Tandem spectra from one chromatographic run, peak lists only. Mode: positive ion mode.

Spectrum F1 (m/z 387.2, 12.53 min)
118.9  209
127.0  211
137.1  69
144.9  108
157.1  30
203.1  37
233.0  193
245.0  162
263.1  585
265.0  311
267.1  23
281.2  999
369.2  289

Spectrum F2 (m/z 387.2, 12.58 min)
118.9  176
127.0  303
136.9  49
144.9  110
203.0  59
233.1  152
245.1  149
263.2  581
265.1  315
281.1  999
369.2  286

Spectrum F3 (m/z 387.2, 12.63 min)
118.9  188
126.9  232
136.9  73
144.9  97
203.1  73
223.2  30
233.1  123
245.1  127
263.0  464
265.2  278
281.2  999
283.1  23
369.3  289

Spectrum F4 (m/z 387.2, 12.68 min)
118.9  173
126.9  253
137.0  50
145.0  87
203.1  54
214.8  27
233.1  206
245.1  137
263.1  483
265.1  294
267.2  24
281.1  999
369.2  259

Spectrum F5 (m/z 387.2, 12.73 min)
118.9  174
126.9  323
136.9  61
145.0  119
203.1  39
233.1  174
245.0  112
263.1  502
265.1  284
281.1  999
369.2  275

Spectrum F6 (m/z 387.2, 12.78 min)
118.8  173
126.9  245
137.0  87
145.0  101
173.0  27
203.0  43
214.9  24
233.1  149
245.1  106
263.0  519
265.2  274
281.2  999
369.3  294

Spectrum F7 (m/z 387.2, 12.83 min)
118.9  161
126.9  247
136.9  45
144.9  87
203.1  25
233.1  131
245.1  131
263.1  470
265.1  269
281.1  999
369.3  239

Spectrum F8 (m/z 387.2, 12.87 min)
119.0  197
126.9  262
137.0  79
144.9  95
203.1  56
214.8  27
223.0  32
233.0  155
245.0  131
263.1  543
265.2  278
281.1  999
369.3  329

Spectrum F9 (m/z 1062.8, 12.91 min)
461.4  30
639.5  48
657.5  110
941.7  31
959.7  152
977.7  999
995.7  189
1044.7  829

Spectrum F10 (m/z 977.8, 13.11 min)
331.2  40
341.1  33
369.2  42
371.4  30
387.4  36
479.3  38
497.4  37
559.5  32
577.6  61
585.6  55
595.6  88
603.6  241
621.5  540
623.5  29
639.5  991
641.5  45
657.6  228
669.5  29
707.6  43
923.7  114
941.7  260
959.7  999

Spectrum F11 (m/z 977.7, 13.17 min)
315.2  26
331.3  35
369.4  28
387.4  46
435.4  23
461.3  30
479.5  42
497.5  37
559.5  41
577.6  56
585.7  51
595.6  62
603.6  172
621.5  514
623.7  24
639.5  892
657.6  131
707.5  23
769.5  22
923.8  109
941.7  263
959.8  999

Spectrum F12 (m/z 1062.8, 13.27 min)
461.4  23
639.5  39
657.6  117
941.7  25
959.7  151
977.7  999
995.6  193
1044.6  799

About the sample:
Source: Celastrus orbiculatus
Instrument: Thermo LTQ
Title: 20200424 Celastrace orbiculatus CBNU
Repository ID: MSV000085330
